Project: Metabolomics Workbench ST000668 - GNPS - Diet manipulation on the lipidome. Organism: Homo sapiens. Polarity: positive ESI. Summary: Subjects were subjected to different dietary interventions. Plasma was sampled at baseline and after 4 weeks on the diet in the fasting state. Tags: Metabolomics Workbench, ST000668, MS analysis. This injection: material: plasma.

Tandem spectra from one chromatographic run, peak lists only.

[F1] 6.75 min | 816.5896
184.073 / 342
758.566 / 470
792.588 / 749
816.589 / 999

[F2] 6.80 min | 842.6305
184.073 / 236
784.583 / 619
796.583 / 999
842.625 / 194

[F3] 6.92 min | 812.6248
184.073 / 999
185.076 / 178
186.076 / 59
794.603 / 803

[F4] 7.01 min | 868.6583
184.073 / 379
810.597 / 999
868.645 / 113

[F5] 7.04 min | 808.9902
184.073 / 857
603.533 / 54
625.517 / 166
749.509 / 142
750.514 / 60
786.601 / 522
787.603 / 89
788.608 / 90
789.612 / 47
798.598 / 373
806.574 / 999

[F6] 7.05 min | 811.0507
184.073 / 999
185.076 / 80
808.584 / 54

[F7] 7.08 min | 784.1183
184.073 / 686
341.303 / 65
627.532 / 719
768.576 / 999

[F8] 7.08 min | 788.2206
184.072 / 999
185.075 / 301
186.077 / 84
784.583 / 90
786.079 / 51

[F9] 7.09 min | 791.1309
184.073 / 672
185.076 / 201
186.077 / 75
787.601 / 256
788.604 / 999

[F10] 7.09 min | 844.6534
184.072 / 210
786.598 / 999
787.600 / 65
788.604 / 296
790.609 / 92
791.612 / 80
844.646 / 243

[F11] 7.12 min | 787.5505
125.000 / 67
184.073 / 999
184.960 / 61
185.075 / 320
785.081 / 215

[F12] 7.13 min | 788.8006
184.073 / 999
185.076 / 362
186.078 / 152
786.081 / 83

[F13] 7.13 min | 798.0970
184.073 / 573
185.076 / 119
186.077 / 45
786.599 / 196
787.602 / 180
788.605 / 999

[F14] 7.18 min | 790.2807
184.073 / 395
185.076 / 131
186.077 / 104
759.572 / 999

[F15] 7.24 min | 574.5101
252.268 / 97
264.269 / 999
282.279 / 130
516.513 / 96
534.522 / 957
552.532 / 87
574.512 / 306

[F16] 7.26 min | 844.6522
184.073 / 217
774.600 / 559
786.600 / 999
844.647 / 255

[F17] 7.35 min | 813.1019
184.073 / 999
185.076 / 84

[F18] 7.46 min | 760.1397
184.074 / 999
185.076 / 63
337.275 / 59
728.559 / 179

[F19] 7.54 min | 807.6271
184.073 / 84
605.549 / 107
624.567 / 114
746.603 / 560
748.560 / 196
807.634 / 999

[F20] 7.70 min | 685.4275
439.203 / 72
495.264 / 300
551.326 / 324
607.389 / 376
663.452 / 999
680.482 / 70
685.434 / 74

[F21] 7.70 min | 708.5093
439.201 / 55
495.263 / 232
551.327 / 239
607.387 / 330
663.450 / 999
680.480 / 61
685.435 / 117
708.511 / 226

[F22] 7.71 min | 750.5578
495.264 / 133
551.325 / 193
580.535 / 100
607.389 / 244
663.451 / 612
680.474 / 57
685.431 / 92
708.510 / 167
721.503 / 999
721.575 / 115
750.559 / 259

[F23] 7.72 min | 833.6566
184.073 / 234
650.581 / 45
762.598 / 999
774.574 / 80
833.647 / 494

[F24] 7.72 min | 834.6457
184.073 / 75
650.583 / 133
651.529 / 28
651.584 / 51
762.597 / 680
774.572 / 249
775.518 / 33
775.578 / 91
834.635 / 999

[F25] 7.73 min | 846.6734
184.073 / 209
650.581 / 40
651.587 / 59
762.599 / 205
774.575 / 76
775.573 / 89
788.615 / 999
833.648 / 363
834.642 / 751

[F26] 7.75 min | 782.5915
184.072 / 348
337.272 / 107
339.289 / 116
601.517 / 476
619.527 / 75
636.556 / 215
641.510 / 999
723.490 / 44

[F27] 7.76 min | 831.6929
184.073 / 201
773.643 / 44
814.631 / 999
831.692 / 154

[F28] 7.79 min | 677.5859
59.063 / 999
579.536 / 41
617.174 / 165
677.584 / 864

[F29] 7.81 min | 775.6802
184.073 / 615
185.077 / 116
186.078 / 42
759.571 / 999
759.631 / 470

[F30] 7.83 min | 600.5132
57.074 / 60
183.187 / 67
301.138 / 70
327.250 / 225
327.270 / 50
355.276 / 128
383.314 / 211
411.353 / 82
413.266 / 999
439.375 / 517
600.520 / 656

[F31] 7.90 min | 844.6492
184.072 / 161
650.585 / 64
774.573 / 106
785.551 / 58
786.599 / 848
808.579 / 117
824.649 / 719
833.656 / 999

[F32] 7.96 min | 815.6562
184.074 / 979
185.076 / 200
186.077 / 59
626.581 / 73
627.584 / 104
750.574 / 158
751.577 / 215
792.668 / 97
797.673 / 45
809.648 / 512
810.643 / 999

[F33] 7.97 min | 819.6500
184.073 / 237
185.077 / 55
809.644 / 50
810.599 / 48
810.646 / 70
815.615 / 42
815.686 / 999

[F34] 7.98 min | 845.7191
184.073 / 137
652.597 / 149
776.588 / 257
787.665 / 527
835.664 / 999
845.716 / 84

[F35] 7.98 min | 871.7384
184.073 / 359
652.601 / 54
776.588 / 104
787.599 / 96
787.665 / 803
813.680 / 999
835.662 / 521
845.636 / 57
845.712 / 124
871.732 / 172

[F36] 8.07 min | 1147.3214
313.273 / 88
339.289 / 84
355.069 / 78
371.101 / 99
372.102 / 50
429.087 / 63
430.086 / 44
445.118 / 63
446.120 / 39
577.517 / 841
612.553 / 155
1112.286 / 90
1147.322 / 999

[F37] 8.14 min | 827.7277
184.073 / 999
339.290 / 78
355.071 / 48
359.029 / 94
429.089 / 129
603.532 / 390
638.572 / 112
643.525 / 373
684.200 / 588

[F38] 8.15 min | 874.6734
184.073 / 220
684.204 / 23
787.662 / 26
816.644 / 31
816.686 / 25
827.695 / 420
839.630 / 69
839.694 / 361
874.665 / 999

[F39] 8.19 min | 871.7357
184.073 / 147
813.683 / 136
835.665 / 118
850.667 / 999

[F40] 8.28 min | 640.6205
391.282 / 100
436.342 / 95
553.458 / 999
605.538 / 112
622.614 / 141
640.619 / 340
